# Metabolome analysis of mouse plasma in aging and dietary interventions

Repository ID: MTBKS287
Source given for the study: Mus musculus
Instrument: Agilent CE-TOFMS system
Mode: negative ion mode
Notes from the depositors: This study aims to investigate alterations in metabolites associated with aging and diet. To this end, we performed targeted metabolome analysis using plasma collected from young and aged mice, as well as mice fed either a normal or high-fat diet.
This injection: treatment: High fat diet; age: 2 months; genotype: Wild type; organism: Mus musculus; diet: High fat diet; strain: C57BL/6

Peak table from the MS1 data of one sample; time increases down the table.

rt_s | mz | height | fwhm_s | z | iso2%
800 | 121.746 | 1.4e3 | 5 | - | -
801 | 92.291 | 3.5e3 | 8 | - | -
801 | 120.773 | 2.8e3 | 6 | - | -
801 | 60.935 | 2.5e3 | 12 | - | -
801 | 294.982 | 2.1e3 | 26 | - | -
801 | 59.950 | 7.3e3 | 9 | - | -
801 | 120.524 | 3.9e3 | 5 | - | -
801 | 121.676 | 1.5e3 | 5 | - | -
802 | 62.027 | 2.5e3 | 7 | - | -
802 | 121.272 | 2.4e3 | 7 | - | -
802 | 61.678 | 1.5e3 | 5 | - | -
803 | 61.162 | 2.4e3 | 5 | - | -
805 | 92.133 | 1.0e4 | 5 | - | -
805 | 60.374 | 4.8e3 | 11 | - | -
805 | 118.438 | 1.9e3 | 5 | - | -
805 | 121.701 | 1.5e3 | 11 | - | -
805 | 120.370 | 4.7e3 | 5 | - | -
805 | 121.393 | 1.9e3 | 5 | - | -
805 | 72.997 | 1.4e3 | 7 | - | -
806 | 92.191 | 4.6e3 | 6 | - | -
807 | 60.166 | 6.8e3 | 18 | - | -
807 | 194.983 | 2.7e3 | 11 | - | -
807 | 60.668 | 3.4e3 | 5 | - | -
807 | 58.567 | 3.2e3 | 7 | - | -
808 | 94.018 | 4.2e3 | 26 | - | -
808 | 103.005 | 2.1e3 | 104 | - | -
808 | 118.211 | 2.0e3 | 5 | - | -
808 | 94.991 | 2.0e3 | 11 | - | -
808 | 152.064 | 1.6e3 | 6 | - | -
808 | 61.870 | 1.4e3 | 5 | - | -
809 | 58.767 | 4.3e3 | 5 | - | -
809 | 58.749 | 4.0e3 | 6 | - | -
809 | 60.184 | 7.0e3 | 5 | - | -
809 | 94.015 | 4.7e3 | 16 | - | -
809 | 118.242 | 2.0e3 | 9 | - | -
810 | 123.993 | 1.9e3 | 21 | - | -
810 | 61.810 | 1.6e3 | 4 | - | -
811 | 59.940 | 7.7e3 | 7 | - | -
811 | 124.035 | 2.1e3 | 4 | - | -
811 | 294.975 | 1.9e3 | 4 | - | -
811 | 120.958 | 2.3e3 | 6 | - | -
811 | 61.345 | 2.0e3 | 8 | - | -
812 | 92.526 | 2.0e3 | 6 | - | -
812 | 91.036 | 1.7e3 | 15 | - | -
813 | 94.992 | 1.9e3 | 6 | - | -
814 | 60.342 | 5.1e3 | 6 | - | -
815 | 60.818 | 2.8e3 | 5 | - | -
815 | 121.175 | 2.7e3 | 11 | - | -
815 | 59.841 | 9.1e3 | 6 | - | -
815 | 119.968 | 6.5e3 | 3 | - | -
815 | 61.409 | 1.9e3 | 3 | - | -
816 | 60.410 | 4.5e3 | 5 | - | -
816 | 117.995 | 1.9e3 | 4 | - | -
817 | 60.876 | 2.6e3 | 5 | - | -
817 | 118.685 | 1.7e3 | 5 | - | -
819 | 120.926 | 2.5e3 | 7 | - | -
819 | 60.117 | 8.8e3 | 10 | - | -
819 | 122.041 | 2.6e3 | 5 | - | -
819 | 120.894 | 2.4e3 | 3 | - | -
819 | 294.981 | 2.1e3 | 82 | - | -
820 | 120.613 | 3.2e3 | 4 | - | -
820 | 118.312 | 2.0e3 | 7 | - | -
820 | 118.274 | 2.0e3 | 5 | - | -
820 | 152.059 | 1.7e3 | 132 | - | -
820 | 118.552 | 1.7e3 | 4 | - | -
820 | 118.958 | 1.5e3 | 6 | - | -
821 | 92.269 | 3.5e3 | 7 | - | -
821 | 199.967 | 1.6e3 | 5 | - | -
821 | 60.184 | 6.7e3 | 13 | - | -
821 | 120.472 | 3.9e3 | 5 | - | -
821 | 61.258 | 2.1e3 | 4 | - | -
821 | 61.472 | 1.8e3 | 5 | - | -
821 | 121.496 | 1.7e3 | 6 | - | -
823 | 92.133 | 1.0e4 | 16 | - | -
823 | 92.162 | 5.5e3 | 10 | - | -
823 | 61.445 | 1.8e3 | 3 | - | -
823 | 61.737 | 1.6e3 | 3 | - | -
823 | 59.959 | 7.1e3 | 9 | - | -
823 | 194.984 | 2.8e3 | 5 | - | -
823 | 134.047 | 2.3e3 | 15 | - | -
823 | 121.342 | 2.0e3 | 7 | - | -
824 | 229.012 | 9.0e3 | 3 | - | -
824 | 92.336 | 3.2e3 | 11 | - | -
824 | 144.995 | 2.5e3 | 9 | - | -
825 | 60.455 | 4.3e3 | 5 | - | -
825 | 61.117 | 2.5e3 | 4 | - | -
825 | 124.035 | 2.0e3 | 4 | - | -
825 | 60.600 | 3.5e3 | 5 | - | -
825 | 61.235 | 2.3e3 | 8 | - | -
825 | 61.208 | 2.3e3 | 4 | - | -
825 | 118.286 | 1.9e3 | 3 | - | -
825 | 106.025 | 1.5e3 | 5 | - | -
825 | 73.030 | 1.4e3 | 201 | - | -
826 | 60.310 | 5.2e3 | 8 | - | -
826 | 101.026 | 2.5e3 | 4 | - | -
827 | 58.909 | 3.9e3 | 7 | - | -
827 | 85.028 | 1.8e3 | 12 | - | -
827 | 187.039 | 8.5e3 | 14 | - | -
827 | 710.049 | 5.1e3 | 17 | - | -
827 | 186.046 | 2.7e3 | 4 | - | -
827 | 181.063 | 1.8e3 | 11 | - | -
828 | 89.277 | 3.5e3 | 7 | - | -
828 | 135.032 | 3.0e3 | 19 | - | -
828 | 124.040 | 1.8e3 | 10 | - | -
828 | 118.647 | 1.7e3 | 6 | - | -
828 | 61.463 | 1.7e3 | 5 | - | -
829 | 58.972 | 4.2e3 | 9 | - | -
829 | 94.996 | 1.5e3 | 4 | - | -
829 | 61.408 | 1.7e3 | 3 | - | -
829 | 125.005 | 1.6e3 | 20 | - | -
830 | 91.032 | 3.9e3 | 11 | - | -
830 | 92.314 | 3.3e3 | 4 | - | -
831 | 92.341 | 3.3e3 | 5 | - | -
831 | 60.931 | 2.6e3 | 7 | - | -
831 | 118.514 | 1.8e3 | 9 | - | -
831 | 118.933 | 1.6e3 | 15 | - | -
831 | 61.778 | 1.4e3 | 9 | - | -
831 | 92.190 | 4.8e3 | 14 | - | -
831 | 121.598 | 1.6e3 | 8 | - | -
832 | 59.932 | 7.1e3 | 5 | - | -
832 | 94.015 | 4.4e3 | 5 | - | -
834 | 120.173 | 6.6e3 | 5 | - | -
834 | 60.645 | 3.2e3 | 7 | - | -
835 | 62.028 | 2.3e3 | 7 | - | -
835 | 120.856 | 2.5e3 | 7 | - | -
836 | 61.737 | 1.4e3 | 9 | - | -
837 | 60.523 | 4.0e3 | 7 | - | -
837 | 77.023 | 1.6e3 | 14 | - | -
837 | 120.363 | 4.6e3 | 6 | - | -
837 | 92.223 | 4.0e3 | 5 | - | -
837 | 72.995 | 1.4e3 | 23 | - | -
838 | 118.666 | 1.6e3 | 5 | - | -
840 | 58.647 | 3.7e3 | 6 | - | -
840 | 61.632 | 1.5e3 | 4 | - | -
841 | 90.001 | 4.8e3 | 5 | - | -
841 | 119.745 | 9.7e3 | 5 | - | -
841 | 194.984 | 2.7e3 | 15 | - | -
841 | 137.043 | 1.7e3 | 9 | - | -
842 | 92.218 | 4.4e3 | 25 | - | -
842 | 120.396 | 4.4e3 | 10 | - | -
842 | 120.715 | 2.9e3 | 5 | - | -
842 | 77.022 | 1.4e3 | 5 | - | -
843 | 118.141 | 2.0e3 | 7 | - | -
843 | 123.990 | 1.6e3 | 9 | - | -
843 | 106.025 | 1.5e3 | 5 | - | -
843 | 61.536 | 1.7e3 | 7 | - | -
843 | 118.806 | 1.6e3 | 11 | - | -
844 | 60.527 | 3.9e3 | 7 | - | -
846 | 121.137 | 2.8e3 | 6 | - | -
846 | 118.388 | 1.9e3 | 9 | - | -
847 | 119.713 | 1.1e4 | 7 | - | -
848 | 118.831 | 1.6e3 | 5 | - | -
849 | 94.017 | 4.3e3 | 19 | - | -
849 | 120.638 | 3.3e3 | 7 | - | -
849 | 77.023 | 1.5e3 | 3 | - | -
849 | 121.175 | 2.5e3 | 5 | - | -
849 | 137.047 | 2.1e3 | 19 | - | -
849 | 121.445 | 1.8e3 | 5 | - | -
849 | 118.933 | 1.7e3 | 6 | - | -
851 | 118.508 | 1.9e3 | 11 | - | -
851 | 121.368 | 1.9e3 | 4 | - | -
852 | 61.381 | 1.8e3 | 4 | - | -
853 | 124.035 | 2.1e3 | 23 | - | -
853 | 120.357 | 4.7e3 | 13 | - | -
853 | 58.714 | 4.2e3 | 6 | - | -
853 | 61.244 | 2.4e3 | 5 | - | -
853 | 118.552 | 1.8e3 | 11 | - | -
853 | 118.863 | 1.6e3 | 5 | - | -
854 | 60.166 | 6.9e3 | 18 | - | -
854 | 61.108 | 2.7e3 | 6 | - | -
854 | 60.836 | 2.7e3 | 8 | - | -
854 | 118.135 | 1.9e3 | 10 | - | -
854 | 118.711 | 1.7e3 | 6 | - | -
855 | 92.133 | 1.1e4 | 13 | - | -
855 | 60.184 | 6.7e3 | 19 | - | -
855 | 92.336 | 3.1e3 | 7 | - | -
855 | 92.364 | 3.0e3 | 6 | - | -
856 | 60.121 | 8.9e3 | 7 | - | -
856 | 61.920 | 1.4e3 | 10 | - | -
856 | 121.830 | 1.4e3 | 5 | - | -
857 | 121.136 | 2.6e3 | 5 | - | -
857 | 121.387 | 1.9e3 | 7 | - | -
857 | 92.147 | 9.6e3 | 5 | - | -
858 | 60.700 | 3.1e3 | 5 | - | -
858 | 120.690 | 3.1e3 | 7 | - | -
858 | 92.627 | 1.5e3 | 5 | - | -
859 | 144.996 | 2.4e3 | 41 | - | -
859 | 58.892 | 4.2e3 | 6 | - | -
861 | 120.268 | 5.3e3 | 7 | - | -
861 | 194.988 | 2.7e3 | 9 | - | -
861 | 61.554 | 1.7e3 | 7 | - | -
861 | 150.044 | 1.5e3 | 8 | - | -
861 | 61.090 | 2.9e3 | 5 | - | -
862 | 60.963 | 2.4e3 | 5 | - | -
862 | 121.278 | 2.0e3 | 4 | - | -
863 | 60.573 | 3.6e3 | 7 | - | -
863 | 61.650 | 1.7e3 | 5 | - | -
863 | 94.015 | 4.2e3 | 8 | - | -
863 | 61.094 | 3.2e3 | 4 | - | -
863 | 60.709 | 3.1e3 | 4 | - | -
863 | 121.579 | 1.6e3 | 4 | - | -
863 | 65.999 | 1.4e3 | 27 | - | -
864 | 77.997 | 4.1e3 | 61 | - | -
865 | 92.391 | 2.7e3 | 5 | - | -
866 | 92.162 | 5.8e3 | 7 | - | -
866 | 94.018 | 4.1e3 | 6 | - | -
867 | 58.941 | 5.1e3 | 4 | - | -
867 | 58.776 | 4.3e3 | 7 | - | -
867 | 60.922 | 2.5e3 | 5 | - | -
868 | 60.736 | 3.2e3 | 5 | - | -
869 | 60.890 | 2.7e3 | 6 | - | -
870 | 120.754 | 3.1e3 | 7 | - | -
870 | 194.984 | 2.9e3 | 9 | - | -
871 | 61.089 | 3.1e3 | 8 | - | -
871 | 137.047 | 1.9e3 | 61 | - | -
871 | 92.133 | 1.1e4 | 18 | - | -
871 | 89.024 | 3.4e3 | 8 | - | -
871 | 115.038 | 3.1e3 | 11 | - | -
871 | 120.984 | 2.4e3 | 5 | - | -
871 | 61.294 | 2.1e3 | 5 | - | -
871 | 61.363 | 2.0e3 | 5 | - | -
871 | 124.040 | 1.8e3 | 6 | - | -
871 | 118.882 | 1.5e3 | 6 | - | -
871 | 121.766 | 1.5e3 | 7 | - | -
872 | 144.991 | 2.4e3 | 6 | - | -
873 | 92.191 | 4.7e3 | 27 | - | -
873 | 120.523 | 3.9e3 | 7 | - | -
874 | 60.333 | 5.2e3 | 7 | - | -
874 | 60.872 | 2.7e3 | 4 | - | -
875 | 58.562 | 3.5e3 | 5 | - | -
876 | 60.817 | 2.8e3 | 7 | - | -
877 | 59.887 | 8.2e3 | 4 | - | -
877 | 120.690 | 3.2e3 | 9 | - | -
877 | 194.989 | 2.8e3 | 3 | - | -
877 | 59.950 | 7.5e3 | 9 | - | -
877 | 60.184 | 6.9e3 | 23 | - | -
878 | 60.347 | 4.9e3 | 5 | - | -
878 | 58.941 | 4.4e3 | 4 | - | -
878 | 120.473 | 3.9e3 | 5 | - | -
878 | 61.518 | 1.7e3 | 4 | - | -
879 | 60.148 | 7.1e3 | 5 | - | -
879 | 60.369 | 4.7e3 | 5 | - | -
879 | 92.313 | 3.4e3 | 9 | - | -
879 | 62.024 | 2.2e3 | 7 | - | -
879 | 118.009 | 1.8e3 | 7 | - | -
879 | 134.047 | 2.1e3 | 7 | - | -
879 | 682.023 | 1.6e3 | 88 | - | -
881 | 119.905 | 7.3e3 | 6 | - | -
881 | 144.991 | 2.4e3 | 5 | - | -
881 | 118.173 | 1.9e3 | 5 | - | -
881 | 118.831 | 1.6e3 | 7 | - | -
881 | 121.733 | 1.6e3 | 8 | - | -
881 | 77.023 | 1.5e3 | 15 | - | -
882 | 120.191 | 7.4e3 | 5 | - | -
882 | 120.869 | 2.6e3 | 7 | - | -
882 | 91.034 | 1.9e3 | 10 | - | -
883 | 118.280 | 2.0e3 | 6 | - | -
883 | 121.586 | 1.7e3 | 5 | - | -
883 | 72.993 | 1.5e3 | 17 | - | -
883 | 155.004 | 2.2e3 | 135 | - | -
883 | 92.543 | 1.8e3 | 6 | - | -
883 | 123.993 | 1.7e3 | 11 | - | -
883 | 121.503 | 1.7e3 | 5 | - | -
883 | 121.644 | 1.5e3 | 8 | - | -
884 | 118.781 | 1.7e3 | 7 | - | -
885 | 120.364 | 4.5e3 | 6 | - | -
885 | 92.147 | 1.1e4 | 4 | - | -
885 | 60.121 | 8.7e3 | 7 | - | -
885 | 61.774 | 1.5e3 | 5 | - | -
886 | 59.779 | 1.0e4 | 9 | - | -
886 | 118.870 | 1.6e3 | 11 | - | -
887 | 61.318 | 2.0e3 | 4 | - | -
887 | 61.436 | 1.9e3 | 5 | - | -
887 | 118.091 | 1.9e3 | 5 | - | -
887 | 121.176 | 2.2e3 | 4 | - | -
888 | 94.991 | 2.1e3 | 71 | - | -
889 | 92.162 | 5.6e3 | 3 | - | -
889 | 60.207 | 6.4e3 | 6 | - | -
889 | 194.984 | 2.7e3 | 12 | - | -
890 | 118.287 | 2.2e3 | 6 | - | -
890 | 118.097 | 1.8e3 | 5 | - | -
890 | 187.006 | 1.8e3 | 10 | - | -
890 | 118.673 | 1.8e3 | 6 | - | -
891 | 60.609 | 3.7e3 | 7 | - | -
891 | 61.108 | 2.7e3 | 7 | - | -
891 | 124.035 | 1.9e3 | 24 | - | -
892 | 120.249 | 5.5e3 | 5 | - | -
892 | 61.614 | 1.7e3 | 5 | - | -
892 | 65.998 | 1.6e3 | 27 | - | -
892 | 150.048 | 1.4e3 | 13 | - | -
893 | 59.878 | 8.3e3 | 10 | - | -
893 | 60.166 | 6.9e3 | 9 | - | -
893 | 58.740 | 4.1e3 | 5 | - | -
893 | 121.663 | 1.7e3 | 9 | - | -
893 | 121.702 | 1.5e3 | 6 | - | -
893 | 180.087 | 1.7e3 | 642 | - | -
894 | 60.478 | 4.1e3 | 5 | - | -
894 | 144.996 | 2.3e3 | 26 | - | -
894 | 61.591 | 1.6e3 | 7 | - | -
895 | 60.591 | 3.7e3 | 4 | - | -
895 | 61.810 | 1.5e3 | 11 | - | -
896 | 123.989 | 1.9e3 | 24 | - | -
896 | 118.876 | 1.6e3 | 5 | - | -
897 | 60.872 | 2.5e3 | 7 | - | -
897 | 121.618 | 1.6e3 | 9 | - | -
897 | 77.023 | 1.7e3 | 17 | - | -
898 | 120.658 | 3.2e3 | 8 | - | -
898 | 60.799 | 2.8e3 | 4 | - | -
898 | 194.984 | 2.8e3 | 11 | - | -
899 | 58.941 | 4.4e3 | 5 | - | -
899 | 92.133 | 1.1e4 | 20 | - | -
899 | 59.931 | 7.8e3 | 5 | - | -
899 | 92.162 | 5.8e3 | 11 | - | -
900 | 144.991 | 2.6e3 | 3 | - | -
901 | 120.281 | 5.1e3 | 10 | - | -
901 | 123.993 | 1.9e3 | 16 | - | -
901 | 121.676 | 1.5e3 | 7 | - | -
902 | 118.882 | 1.5e3 | 8 | - | -
903 | 103.040 | 4.6e3 | 17 | - | -
903 | 58.865 | 4.0e3 | 5 | - | -
903 | 120.600 | 3.5e3 | 6 | - | -
903 | 134.044 | 2.9e3 | 333 | - | -
903 | 118.470 | 1.9e3 | 5 | - | -
904 | 59.922 | 7.7e3 | 7 | - | -
904 | 60.509 | 4.1e3 | 4 | - | -
904 | 60.718 | 3.1e3 | 13 | - | -
904 | 121.393 | 1.9e3 | 6 | - | -
904 | 118.742 | 1.6e3 | 5 | - | -
904 | 61.883 | 1.5e3 | 11 | - | -
905 | 120.971 | 2.4e3 | 8 | - | -
905 | 94.991 | 1.9e3 | 18 | - | -
905 | 121.599 | 1.6e3 | 3 | - | -
906 | 61.399 | 1.9e3 | 7 | - | -
906 | 62.066 | 1.4e3 | 5 | - | -
906 | 194.989 | 2.6e3 | 5 | - | -
906 | 121.278 | 2.0e3 | 7 | - | -
906 | 121.509 | 1.9e3 | 4 | - | -
906 | 121.541 | 1.7e3 | 7 | - | -
907 | 59.950 | 7.5e3 | 13 | - | -
907 | 120.920 | 2.4e3 | 7 | - | -
907 | 61.454 | 1.8e3 | 5 | - | -
907 | 106.021 | 1.5e3 | 5 | - | -
908 | 60.184 | 6.8e3 | 11 | - | -
908 | 118.933 | 1.8e3 | 12 | - | -
908 | 118.016 | 1.7e3 | 5 | - | -
909 | 61.090 | 3.2e3 | 13 | - | -
909 | 121.573 | 1.7e3 | 6 | - | -
909 | 117.977 | 1.5e3 | 7 | - | -
909 | 72.993 | 1.4e3 | 28 | - | -
910 | 59.823 | 9.8e3 | 5 | - | -
910 | 62.028 | 2.5e3 | 5 | - | -
910 | 92.565 | 1.7e3 | 4 | - | -
910 | 118.958 | 1.6e3 | 9 | - | -
910 | 60.265 | 5.7e3 | 7 | - | -
910 | 118.508 | 1.8e3 | 5 | - | -
910 | 150.048 | 1.7e3 | 17 | - | -
911 | 144.996 | 2.5e3 | 11 | - | -
911 | 121.868 | 1.4e3 | 6 | - | -
912 | 120.281 | 5.2e3 | 6 | - | -
912 | 58.941 | 4.6e3 | 6 | - | -
912 | 121.226 | 2.2e3 | 4 | - | -
914 | 121.471 | 1.8e3 | 7 | - | -
915 | 58.642 | 4.1e3 | 5 | - | -
915 | 118.539 | 1.8e3 | 6 | - | -
916 | 58.918 | 3.9e3 | 6 | - | -
916 | 121.253 | 2.1e3 | 5 | - | -
916 | 92.520 | 1.9e3 | 5 | - | -
916 | 118.844 | 1.6e3 | 6 | - | -
916 | 150.044 | 1.4e3 | 7 | - | -
917 | 129.053 | 6.6e3 | 12 | - | -
917 | 118.085 | 1.8e3 | 6 | - | -
918 | 58.954 | 4.7e3 | 6 | - | -
918 | 60.954 | 2.4e3 | 7 | - | -
918 | 89.024 | 1.9e3 | 9 | - | -
918 | 207.085 | 2.2e3 | 9 | - | -
919 | 128.036 | 5.3e3 | 11 | - | -
920 | 60.184 | 6.7e3 | 9 | - | -
920 | 60.718 | 3.1e3 | 9 | - | -
921 | 120.173 | 7.4e3 | 9 | - | -
921 | 60.754 | 3.0e3 | 4 | - | -
921 | 60.817 | 2.8e3 | 5 | - | -
921 | 120.856 | 2.7e3 | 8 | - | -
922 | 194.989 | 2.8e3 | 4 | - | -
922 | 61.121 | 2.7e3 | 5 | - | -
922 | 212.001 | 2.0e3 | 12 | - | -
922 | 118.774 | 1.6e3 | 7 | - | -
922 | 344.977 | 1.6e3 | 82 | - | -
923 | 58.731 | 4.4e3 | 9 | - | -
923 | 61.545 | 1.6e3 | 7 | - | -
924 | 77.021 | 2.1e3 | 13 | - | -
924 | 131.037 | 2.0e3 | 13 | - | -
924 | 118.838 | 1.5e3 | 7 | - | -
926 | 60.777 | 2.8e3 | 5 | - | -
926 | 118.927 | 1.7e3 | 5 | - | -
927 | 120.945 | 2.5e3 | 5 | - | -
927 | 144.996 | 2.4e3 | 51 | - | -
928 | 94.018 | 4.3e3 | 6 | - | -
928 | 92.314 | 3.2e3 | 10 | - | -
928 | 120.862 | 2.7e3 | 4 | - | -
928 | 89.024 | 2.5e3 | 11 | - | -
